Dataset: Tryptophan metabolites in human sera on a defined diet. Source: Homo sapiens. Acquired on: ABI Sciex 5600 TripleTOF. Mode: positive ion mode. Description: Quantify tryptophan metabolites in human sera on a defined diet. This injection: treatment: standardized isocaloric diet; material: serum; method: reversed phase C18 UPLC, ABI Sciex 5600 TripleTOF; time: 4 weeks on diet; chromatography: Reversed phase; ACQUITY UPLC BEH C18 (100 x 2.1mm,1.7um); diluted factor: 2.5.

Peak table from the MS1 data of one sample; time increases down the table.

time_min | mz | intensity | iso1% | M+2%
16.98 | 402.819 | 1.0e2 | - | -
16.98 | 412.352 | 8.5e1 | - | -
16.98 | 385.877 | 7.1e1 | - | -
16.98 | 398.887 | 7.0e1 | - | -
17.02 | 437.396 | 2.3e2 | - | -
17.02 | 344.327 | 1.7e2 | - | -
17.02 | 357.843 | 1.5e2 | 96 | -
17.02 | 235.193 | 9.1e1 | - | -
17.02 | 220.203 | 7.4e1 | - | -
17.02 | 339.310 | 7.0e1 | - | -
17.02 | 323.180 | 5.4e1 | - | -
17.06 | 491.427 | 2.1e2 | - | -
17.06 | 363.346 | 1.5e2 | - | -
17.06 | 374.346 | 1.0e2 | - | -
17.06 | 241.278 | 8.2e1 | - | -
17.06 | 496.389 | 7.9e1 | - | -
17.06 | 285.309 | 6.6e1 | - | -
17.06 | 311.215 | 5.0e1 | - | -
17.10 | 113.142 | 7.2e2 | - | -
17.10 | 167.050 | 4.6e2 | - | -
17.10 | 108.089 | 4.0e2 | - | -
17.10 | 429.375 | 2.3e2 | - | -
17.10 | 352.258 | 2.2e2 | - | -
17.10 | 317.141 | 1.7e2 | - | -
17.10 | 236.192 | 1.6e2 | - | -
17.10 | 391.824 | 1.5e2 | - | -
17.10 | 367.343 | 1.4e2 | - | -
17.10 | 123.109 | 1.4e2 | - | -
17.10 | 277.246 | 1.1e2 | - | -
17.10 | 378.316 | 9.7e1 | - | -
17.10 | 188.074 | 9.3e1 | - | -
17.10 | 341.343 | 8.4e1 | - | -
17.10 | 199.116 | 8.2e1 | - | -
17.10 | 100.964 | 7.6e1 | - | -
17.10 | 139.124 | 7.6e1 | - | -
17.10 | 393.258 | 7.1e1 | - | -
17.10 | 90.514 | 6.7e1 | - | -
17.10 | 291.302 | 6.6e1 | - | -
17.10 | 171.117 | 6.4e1 | - | -
17.10 | 51.013 | 5.9e1 | - | -
17.10 | 301.173 | 5.6e1 | - | -
17.10 | 123.092 | 5.3e1 | - | -
17.10 | 61.011 | 4.4e1 | - | -
17.14 | 429.291 | 4.6e2 | 28 | -
17.14 | 351.290 | 3.3e2 | - | -
17.14 | 373.318 | 1.8e2 | - | -
17.14 | 412.005 | 1.7e2 | - | -
17.14 | 445.424 | 1.6e2 | - | -
17.14 | 430.430 | 1.4e2 | - | -
17.14 | 371.144 | 1.3e2 | - | -
17.14 | 315.208 | 1.3e2 | - | -
17.14 | 326.415 | 1.2e2 | - | -
17.14 | 405.883 | 9.6e1 | - | -
17.14 | 497.403 | 8.6e1 | - | -
17.14 | 420.367 | 8.5e1 | - | -
17.14 | 309.315 | 7.8e1 | - | -
17.14 | 435.323 | 6.2e1 | - | -
17.14 | 158.168 | 4.1e1 | - | -
17.17 | 55.045 | 3.3e2 | - | -
17.17 | 411.313 | 2.4e2 | - | -
17.17 | 417.423 | 1.2e2 | - | -
17.17 | 273.198 | 1.0e2 | - | -
17.17 | 393.881 | 8.8e1 | - | -
17.17 | 158.977 | 5.7e1 | - | -
17.17 | 245.253 | 4.9e1 | - | -
17.17 | 179.124 | 4.7e1 | - | -
17.21 | 447.402 | 1.8e2 | - | -
17.21 | 451.436 | 1.6e2 | - | -
17.21 | 433.421 | 1.4e2 | - | -
17.21 | 313.182 | 1.4e2 | - | -
17.21 | 369.353 | 1.2e2 | - | -
17.21 | 400.317 | 1.0e2 | - | -
17.21 | 335.310 | 8.0e1 | - | -
17.21 | 386.358 | 7.9e1 | - | -
17.21 | 297.273 | 7.8e1 | - | -
17.21 | 416.407 | 7.5e1 | - | -
17.21 | 311.180 | 7.0e1 | - | -
17.21 | 336.317 | 5.4e1 | - | -
17.25 | 478.385 | 4.0e2 | - | -
17.25 | 416.329 | 1.5e2 | - | -
17.25 | 393.287 | 1.3e2 | - | -
17.25 | 359.338 | 1.2e2 | - | -
17.25 | 353.339 | 1.1e2 | - | -
17.25 | 371.862 | 1.1e2 | - | -
17.25 | 376.338 | 1.0e2 | - | -
17.25 | 239.263 | 8.1e1 | - | -
17.25 | 255.224 | 7.5e1 | - | -
17.25 | 185.135 | 7.3e1 | - | -
17.25 | 99.976 | 6.9e1 | - | -
17.25 | 306.193 | 5.6e1 | - | -
17.29 | 311.329 | 2.6e2 | - | -
17.29 | 395.378 | 7.8e1 | - | -
17.29 | 193.142 | 5.4e1 | - | -
17.33 | 293.319 | 1.0e2 | - | -
17.37 | 372.355 | 1.1e2 | - | -
17.40 | 461.382 | 2.7e2 | - | -
17.40 | 198.206 | 2.0e2 | - | -
17.40 | 212.225 | 1.7e2 | - | -
17.40 | 396.374 | 1.7e2 | - | -
17.40 | 445.418 | 1.7e2 | - | -
